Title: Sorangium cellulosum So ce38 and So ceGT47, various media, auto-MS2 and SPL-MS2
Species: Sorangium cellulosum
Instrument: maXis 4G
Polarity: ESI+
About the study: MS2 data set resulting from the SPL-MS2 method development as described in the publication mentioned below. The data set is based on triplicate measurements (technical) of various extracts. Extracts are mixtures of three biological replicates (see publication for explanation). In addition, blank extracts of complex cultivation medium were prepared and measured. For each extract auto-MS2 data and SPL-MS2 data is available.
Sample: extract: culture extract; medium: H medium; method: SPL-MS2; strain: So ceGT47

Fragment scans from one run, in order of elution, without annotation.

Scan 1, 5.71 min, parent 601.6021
strong (>30%): 217.1335 245.1285 278.1135 279.1704 295.1415 323.1346 376.2219 442.2072
medium (5-30%): 209.0566 218.1357 377.2258 425.1804 470.2030 584.2713

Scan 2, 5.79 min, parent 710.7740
strong (>30%): 379.1974 464.2868 492.2816
medium (5-30%): 227.1758 240.1702 268.1649 351.2021 380.2005 429.2700 465.2888 493.2835 563.3541 591.3497 592.3528

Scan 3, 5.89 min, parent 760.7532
strong (>30%): 362.1706 461.2392 482.2351
medium (5-30%): 187.1084 215.1038 350.1804 363.1749 392.2184 462.2430 465.2090 466.2141 483.2379 574.3238 613.3294

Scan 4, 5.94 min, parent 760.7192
strong (>30%): 362.1697 363.1721 461.2389 465.2071 482.2345 483.2364 613.3307
medium (5-30%): 229.1191 247.1445 300.1912 350.1820 462.2398 574.3234 595.3160

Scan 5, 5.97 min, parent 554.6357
strong (>30%): 183.1497 211.1442 342.2382
medium (5-30%): 184.1538 185.1643 212.1462 213.1604 229.1538 245.1852 276.1699 324.2275 343.2404
weak (<5%): 249.1240 309.0952

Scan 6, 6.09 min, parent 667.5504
strong (>30%): 229.1545 297.1559 325.1503
medium (5-30%): 230.1577 298.1589 326.1534 410.2399 438.2332
weak (<5%): 226.0833 280.1290 342.2377 411.2428 439.2356

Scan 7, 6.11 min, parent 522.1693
strong (>30%): 263.1388
medium (5-30%): 233.1643 264.1416 343.2079 456.2922
weak (<5%): 261.1615 326.1819

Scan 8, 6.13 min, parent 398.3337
strong (>30%): 278.1382
medium (5-30%): 172.0973 204.1012 215.1064 232.1313 260.1294 261.1100 274.1069 279.1430 332.1287
weak (<5%): 154.0861 173.0991 187.1132 292.1189

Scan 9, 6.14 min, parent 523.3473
strong (>30%): 263.1388
medium (5-30%): 233.1648 264.1421
weak (<5%): 234.1666 261.1579 265.1469 376.2219

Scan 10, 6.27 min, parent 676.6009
strong (>30%): 300.1913
medium (5-30%): 169.0974 229.1186 301.1949 316.1646 376.1854 388.1485 447.2582 448.2626 473.2376 544.2724
weak (<5%): 245.1287 302.1968 545.2812

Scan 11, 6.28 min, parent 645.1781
strong (>30%): 244.1290
medium (5-30%): 245.1311 312.1563 345.1417 355.1360 357.2107 373.1354 376.1895 392.1797 417.2033 458.2224 460.1630 555.2412 573.2507

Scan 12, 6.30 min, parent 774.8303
strong (>30%): 376.1869 475.2553
medium (5-30%): 187.1080 229.1182 247.1441 300.1915 377.1894 447.2593 476.2579 588.3384 589.3408
weak (<5%): 331.1647 360.2268 560.3431

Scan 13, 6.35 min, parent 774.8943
strong (>30%): 376.1865 475.2545
medium (5-30%): 187.1077 229.1185 247.1436 300.1907 377.1901 476.2565 560.3434 588.3367 589.3387
weak (<5%): 201.1237 331.1660 447.2613

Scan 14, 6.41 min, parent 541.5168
strong (>30%): 235.1075 263.1028 279.1707
medium (5-30%): 197.1285 218.0806 236.1105 264.1048 267.1505 280.1726 281.1738 365.1504 410.1717
weak (<5%): 217.0964 233.1651

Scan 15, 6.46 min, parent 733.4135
strong (>30%): 245.1282 263.1385 358.1994 376.2225 475.2914 604.3326
medium (5-30%): 227.1025 235.1439 261.1451 359.2129 377.2245 447.2962 476.2924 733.4110

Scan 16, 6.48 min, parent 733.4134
strong (>30%): 245.1283 263.1384 358.2117 376.2226 475.2909 604.3328
medium (5-30%): 235.1443 243.1333 261.1430 342.2011 377.2261 447.2963 476.2930 605.3353

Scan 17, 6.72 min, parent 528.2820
strong (>30%): 241.1909
medium (5-30%): 231.1702 242.1952 243.1986 263.1398 270.1220 280.1142 298.1184 369.1857 397.1815 481.3761 503.3549

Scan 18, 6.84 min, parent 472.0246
strong (>30%): 244.1294 312.1559
medium (5-30%): 169.0988 211.1446 219.1492 227.0669 233.1643 245.1316 247.1430 261.1595 294.1458 340.1487 360.2263 459.2243

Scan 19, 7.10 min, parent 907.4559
strong (>30%): 885.4725 907.4540
medium (5-30%): 443.2394 443.7402 487.2181 586.2852 587.2880 681.3926 699.3706 886.4716
weak (<5%): 227.1035 459.2211 488.2193 643.3565

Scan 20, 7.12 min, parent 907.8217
strong (>30%): 885.4717 886.4775
medium (5-30%): 443.2381 443.7392 459.2277 487.2169 487.9401 488.2183 488.2668 505.2637 586.2870 681.3887 699.3646 887.4802

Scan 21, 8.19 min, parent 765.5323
strong (>30%): 236.1097 293.0975 293.1310
medium (5-30%): 237.1138 294.0988 294.1342 295.1272 311.1079 380.1639 524.2026 567.2087 568.2139 585.2199 586.2200

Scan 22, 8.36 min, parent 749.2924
strong (>30%): 236.1108 277.1027 293.1306 569.2250
medium (5-30%): 216.0874 237.1123 278.1044 294.1336 295.1220 302.1013 364.1679 382.1792 508.2076 570.2278

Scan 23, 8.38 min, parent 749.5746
strong (>30%): 236.1100 277.1026 293.1316 569.2258
medium (5-30%): 216.0866 237.1143 278.1046 294.1358 295.1153 364.1696 382.1794 508.2119 570.2310
weak (<5%): 383.1800

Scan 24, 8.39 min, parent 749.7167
strong (>30%): 236.1103 277.1026 293.1316 569.2253
medium (5-30%): 216.0857 237.1136 265.1385 278.1045 294.1341 295.1138 364.1673 382.1782 508.2104 570.2297

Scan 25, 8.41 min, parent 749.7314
strong (>30%): 236.1101 277.1030 293.1318 569.2259
medium (5-30%): 216.0859 237.1134 238.1058 294.1345 295.1148 364.1669 382.1790 383.1809 508.2102 570.2308

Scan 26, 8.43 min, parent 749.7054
strong (>30%): 236.1102 277.1025 293.1313 569.2267
medium (5-30%): 216.0865 237.1129 238.1066 294.1334 295.1138 364.1691 382.1801 508.2115 570.2291
weak (<5%): 259.0923

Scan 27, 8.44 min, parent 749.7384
strong (>30%): 236.1102 277.1022 293.1313 569.2261
medium (5-30%): 216.0871 237.1138 278.1046 294.1347 295.1137 364.1682 382.1792 508.2105 509.2136 570.2280

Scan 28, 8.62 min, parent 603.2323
strong (>30%): 236.1102 293.0968 293.1307
medium (5-30%): 216.0498 237.1137 238.1080 265.1374 294.1035 294.1331 311.1063 567.2086 585.2248
weak (<5%): 332.1071 568.2148

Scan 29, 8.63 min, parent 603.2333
strong (>30%): 236.1099 293.0981
medium (5-30%): 237.1124 293.1313 294.1006 294.1341 332.1068 567.2110 569.7987 585.2183
weak (<5%): 265.1300 423.1618

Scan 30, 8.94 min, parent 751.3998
strong (>30%): 751.3979
medium (5-30%): 302.1007 587.2320 680.3663

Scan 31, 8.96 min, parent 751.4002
strong (>30%): 751.3970
medium (5-30%): 587.2354 680.3566 681.3690 729.4144
weak (<5%): 515.2621 555.2617 589.2463

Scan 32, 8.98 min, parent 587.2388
strong (>30%): 236.1099 293.1317
medium (5-30%): 237.1132 238.1063 265.1370 277.1022 293.0966 294.1354 295.1134 416.1857 481.1458
weak (<5%): 216.0497 569.2249 570.2301

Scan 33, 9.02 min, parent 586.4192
strong (>30%): 236.1103 293.1312
medium (5-30%): 237.1128 238.1061 277.1010 293.0971 294.1348 295.1259
weak (<5%): 216.0525 364.1660

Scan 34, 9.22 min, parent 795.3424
strong (>30%): 236.1107 293.1320
medium (5-30%): 237.1136 294.1345 380.1636 398.1742 399.1771
weak (<5%): 238.1063 295.1288 381.1655

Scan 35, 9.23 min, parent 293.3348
strong (>30%): 236.1102
medium (5-30%): 237.1137 265.1373
weak (<5%): 238.1057

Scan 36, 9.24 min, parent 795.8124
strong (>30%): 236.1106 293.1321
medium (5-30%): 237.1132 294.1345 380.1633 381.1654 398.1737 399.1769
weak (<5%): 238.1066 295.1291

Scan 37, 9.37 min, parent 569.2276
strong (>30%): 236.1100 277.1027 293.1305
medium (5-30%): 237.1129 265.1354 278.1054 294.1326 569.2288
weak (<5%): 238.1092 279.1078 551.2142

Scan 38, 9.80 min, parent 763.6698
strong (>30%): 236.1102 293.1313 382.1791
medium (5-30%): 237.1135 238.1076 294.1339 295.1255 383.1814
weak (<5%): 254.1202 384.1773 404.1604 405.1642

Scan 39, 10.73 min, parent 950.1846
strong (>30%): 193.1589 211.1685 439.2834 457.2931 931.5901
medium (5-30%): 205.1603 225.1131 231.1750 287.1643 305.1738 399.2517 440.2845 458.2967 932.5936

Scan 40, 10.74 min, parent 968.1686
strong (>30%): 211.1690 439.2830 456.3094 457.2944 474.3196
medium (5-30%): 165.1268 193.1589 287.1642 305.1757 458.2968 475.3220 913.5822 931.5877 949.6022

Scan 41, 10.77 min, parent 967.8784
strong (>30%): 456.3096 474.3210 475.3235
medium (5-30%): 360.2157 438.2985 439.3008 457.3134 458.3157 476.3258

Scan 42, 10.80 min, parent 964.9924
strong (>30%): 456.3104 474.3213
medium (5-30%): 438.2997 457.3132 475.3238
weak (<5%): 378.2270 439.3004 476.3263

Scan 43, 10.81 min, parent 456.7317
strong (>30%): 191.1049 195.1174 197.1293 205.1588 209.1339 210.1330 211.1463 243.1747 287.1631 295.2033 325.1747 421.2744 438.2976 439.2821

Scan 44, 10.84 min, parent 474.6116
strong (>30%): 332.2206 360.2157 438.2990 456.3092
medium (5-30%): 185.1324 224.1278 304.1885 342.2046 368.2937 369.2951 378.2272 394.3096 420.2878 457.3127

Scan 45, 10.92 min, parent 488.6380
strong (>30%): 146.0822 346.2360 392.2431 452.3159 470.3244
medium (5-30%): 188.0914 256.1534 364.2467 374.2309 382.3099 383.3136 393.2458 453.3192 471.3285

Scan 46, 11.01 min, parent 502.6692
strong (>30%): 160.0968 378.2625
medium (5-30%): 161.1000 163.1119 187.1481 202.1066 215.1427 270.1709 350.2286 379.2660 406.2575 407.2607 484.3398 485.3438

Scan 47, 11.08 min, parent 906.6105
strong (>30%): 502.3514 503.3535
medium (5-30%): 160.0986 406.2608 504.3598
weak (<5%): 484.3398

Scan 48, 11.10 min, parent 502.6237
strong (>30%): 160.0972 378.2631 406.2572
medium (5-30%): 161.0999 187.1481 201.1642 202.1068 215.1432 270.1694 350.2326 379.2659 407.2607 484.3403 485.3423

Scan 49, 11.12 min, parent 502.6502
strong (>30%): 160.0973 378.2631 406.2576
medium (5-30%): 161.1012 169.1001 201.1639 202.1072 270.1701 311.2384 360.2526 379.2644 407.2605 484.3422 485.3427

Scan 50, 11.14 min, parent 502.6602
strong (>30%): 160.0973 202.1068 378.2624 406.2585
medium (5-30%): 161.0990 187.1469 213.1643 215.1433 270.1696 379.2677 388.2471 401.3362 407.2606 484.3405

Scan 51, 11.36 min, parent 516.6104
strong (>30%): 163.1120 171.1182 191.1079 197.1317 201.1638 207.1011 209.1322 215.1447 343.1892 401.1912 419.2036 439.2846 443.3588 457.2965

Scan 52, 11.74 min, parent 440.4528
strong (>30%): 299.2564
medium (5-30%): 243.2327 300.2602 301.2644
weak (<5%): 268.2624

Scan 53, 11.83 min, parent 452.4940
strong (>30%): 311.2579
medium (5-30%): 280.2623 312.2608
weak (<5%): 216.0625 237.2210 281.2662

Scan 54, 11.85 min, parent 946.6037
strong (>30%): 311.2569 452.2760
medium (5-30%): 391.2193 434.2637 453.2794 474.2572 903.5514 928.5854
weak (<5%): 280.2600 312.2604 435.2706 454.2819 507.2739 904.5466

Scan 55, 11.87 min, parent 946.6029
strong (>30%): 452.2771
medium (5-30%): 280.2638 311.2578 312.2619 391.2230 434.2666 453.2783 454.2849 903.5439 928.5881
weak (<5%): 431.2137 474.2577 478.7290 930.0040

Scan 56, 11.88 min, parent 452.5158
strong (>30%): 311.2577
medium (5-30%): 280.2628 312.2609

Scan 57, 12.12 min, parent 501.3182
strong (>30%): 501.3176
medium (5-30%): 337.2719 439.3177 461.3233 469.3720 478.2902 479.3352
weak (<5%): 462.3272

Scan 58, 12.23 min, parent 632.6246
strong (>30%): 250.1255 278.1199
medium (5-30%): 222.0937 251.1281 414.2086 424.1939 442.2041 460.2137 461.2180 560.3156 578.3267 596.3384 597.3412 614.3481

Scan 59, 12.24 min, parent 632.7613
strong (>30%): 250.1256
medium (5-30%): 222.0942 251.1282 278.1205 354.1873 414.2068 424.1915 442.2033 460.2145 560.3182 578.3254 596.3389 597.3407 614.3478

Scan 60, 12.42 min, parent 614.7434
strong (>30%): 250.1250 596.3380
medium (5-30%): 251.1292 266.1201 278.1197 354.1865 372.1991 396.1978 442.2036 460.2126 478.2909 560.3192 578.3266 597.3417

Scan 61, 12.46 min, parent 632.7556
strong (>30%): 250.1261
medium (5-30%): 251.1289 278.1205 354.1877 372.1980 414.2082 442.2034 460.2140 560.3174 578.3284 596.3395 597.3420 614.3500 615.3525

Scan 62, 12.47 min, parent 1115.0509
strong (>30%): 596.3391 597.3422 614.3486 615.3516
medium (5-30%): 250.1263 278.1200 414.2094 560.3188 578.3303 579.3281 598.3401 616.3470 654.3396

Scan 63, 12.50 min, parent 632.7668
strong (>30%): 250.1256 596.3386 614.3480
medium (5-30%): 251.1288 278.1201 354.1881 372.1980 396.1988 442.2030 460.2137 578.3284 579.3311 597.3408 615.3508

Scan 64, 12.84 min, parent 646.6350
strong (>30%): 250.1257 592.3419 610.3535 628.3657
medium (5-30%): 251.1282 266.1210 278.1204 410.2147 428.2246 456.2195 474.2296 593.3461 611.3564 629.3670

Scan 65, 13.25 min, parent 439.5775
strong (>30%): 173.1328 185.1326 197.1325 199.1469 209.1316 211.1472 213.1628 223.1480 225.1631 235.1464 237.1627 239.1790 353.2094 421.2721

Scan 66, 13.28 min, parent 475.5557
strong (>30%): 173.1325 187.1475 197.1317 199.1480 209.1320 211.1476 213.1629 223.1482 225.1633 285.1480 287.1638 303.1577 439.2825 457.2935

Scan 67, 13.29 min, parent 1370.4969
strong (>30%): 439.2833 440.2856 457.2931
medium (5-30%): 193.1584 325.1800 343.1886 421.2731 455.2775 456.2791 458.2962 895.5679 896.5717 913.5792 914.5862

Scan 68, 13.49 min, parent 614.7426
strong (>30%): 250.1256 268.1357 460.2134 596.3390 597.3417
medium (5-30%): 251.1287 252.1232 278.1206 296.1304 442.2035 443.2044 461.2170 578.3297 598.3403

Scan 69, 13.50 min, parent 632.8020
strong (>30%): 250.1260 460.2144 596.3395
medium (5-30%): 251.1293 252.1220 266.1204 268.1360 278.1206 442.2037 461.2176 578.3279 597.3429 614.3494 615.3527

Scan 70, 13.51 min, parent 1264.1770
strong (>30%): 596.3392 614.3505 615.3530
medium (5-30%): 460.2133 597.3426 598.3423 616.3530
weak (<5%): 250.1260 578.3288

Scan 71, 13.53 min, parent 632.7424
strong (>30%): 250.1261 460.2146 596.3401
medium (5-30%): 251.1287 268.1362 278.1206 442.2038 443.2065 461.2173 578.3278 597.3426 598.3419 614.3499 615.3528

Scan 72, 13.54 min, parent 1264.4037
strong (>30%): 596.3393 614.3503 615.3527
medium (5-30%): 460.2137 597.3425 616.3519
weak (<5%): 250.1256 578.3275 598.3416

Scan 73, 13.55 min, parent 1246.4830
strong (>30%): 614.3496 615.3520
medium (5-30%): 596.3398 597.3425 616.3539
weak (<5%): 598.3409 617.3535

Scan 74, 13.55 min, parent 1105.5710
strong (>30%): 596.3384 614.3488 615.3517
medium (5-30%): 250.1257 460.2130 578.3307 597.3401 598.3398 616.3521
weak (<5%): 268.1350 278.1202

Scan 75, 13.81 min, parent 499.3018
strong (>30%): 499.3008
medium (5-30%): 367.2594 397.2719 481.2903
weak (<5%): 393.2733 429.2227 437.3032 455.3108 482.2970

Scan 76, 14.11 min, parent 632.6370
strong (>30%): 250.1252 278.1201 578.3264 596.3380
medium (5-30%): 251.1280 266.1198 354.1872 370.1802 372.1979 442.2028 460.2135 560.3178 579.3306 597.3424

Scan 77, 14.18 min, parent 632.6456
strong (>30%): 250.1255 278.1209 578.3277 596.3382
medium (5-30%): 251.1285 266.1214 354.1862 372.1977 400.1910 460.2141 495.4764 560.3167 579.3309 597.3428

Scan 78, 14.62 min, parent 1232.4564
strong (>30%): 598.3545 599.3576
medium (5-30%): 444.2179 580.3425 581.3458 600.3567 616.3665
weak (<5%): 445.2230 462.2300 582.3474 601.3552 617.3680

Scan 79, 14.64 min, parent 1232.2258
strong (>30%): 598.3538 599.3569
medium (5-30%): 444.2193 580.3439 581.3458 600.3568 616.3669
weak (<5%): 445.2213 462.2318 562.3365

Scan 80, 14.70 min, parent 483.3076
strong (>30%): 387.2130 483.3064
medium (5-30%): 275.1247 276.1297 313.2722 388.2159 421.3069
weak (<5%): 369.2042 389.2174

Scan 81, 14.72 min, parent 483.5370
strong (>30%): 387.2133
medium (5-30%): 313.2701 388.2168 421.3062 443.3145 461.3282
weak (<5%): 290.1486 465.2898

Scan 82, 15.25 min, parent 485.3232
strong (>30%): 485.3222
medium (5-30%): 423.3223
weak (<5%): 467.3130

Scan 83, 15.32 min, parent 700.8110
strong (>30%): 559.5060 560.5110
medium (5-30%): 279.2682 307.2804 463.3412 464.3458 485.3207 561.5114
weak (<5%): 306.2748 423.2470

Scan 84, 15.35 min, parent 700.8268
strong (>30%): 559.5063 560.5128
medium (5-30%): 306.2805 347.2606 438.2973 463.3397 558.5209 561.5122 662.5115
weak (<5%): 464.3484 636.5275 688.5210

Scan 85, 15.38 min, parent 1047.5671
strong (>30%): 939.4685 1047.5660
medium (5-30%): 533.4925 879.4479 940.4720 941.4738
weak (<5%): 497.2518 573.2695 894.4685 1029.5510 1030.5505

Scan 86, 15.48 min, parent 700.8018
strong (>30%): 559.5070 560.5081
medium (5-30%): 279.2673 306.2788 558.5164 561.5146 636.4969
weak (<5%): 636.5363 688.5269

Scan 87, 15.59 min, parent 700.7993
strong (>30%): 559.5066 560.5096
medium (5-30%): 279.2663 304.2982 306.2787 540.5120 561.5117
weak (<5%): 558.5187

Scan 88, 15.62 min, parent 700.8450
strong (>30%): 559.5062 560.5098
medium (5-30%): 261.2556 371.2569 561.5131 636.4938
weak (<5%): 257.1546 275.1640 279.2659 306.2781 353.2477 483.3072

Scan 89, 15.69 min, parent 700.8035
strong (>30%): 559.5076 560.5111
medium (5-30%): 306.2778 419.3181
weak (<5%): 282.2770 317.2105 395.2548 558.5228 561.5132 636.4868 636.5314

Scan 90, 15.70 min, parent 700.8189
strong (>30%): 559.5078 560.5103
medium (5-30%): 282.2813 395.2526 419.3208 558.5286 561.5138 674.5113
weak (<5%): 573.5091

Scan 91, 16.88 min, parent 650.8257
strong (>30%): 509.4909 510.4944
medium (5-30%): 211.2413 268.2608 383.2518 495.4718 507.4786 511.4974 634.5142
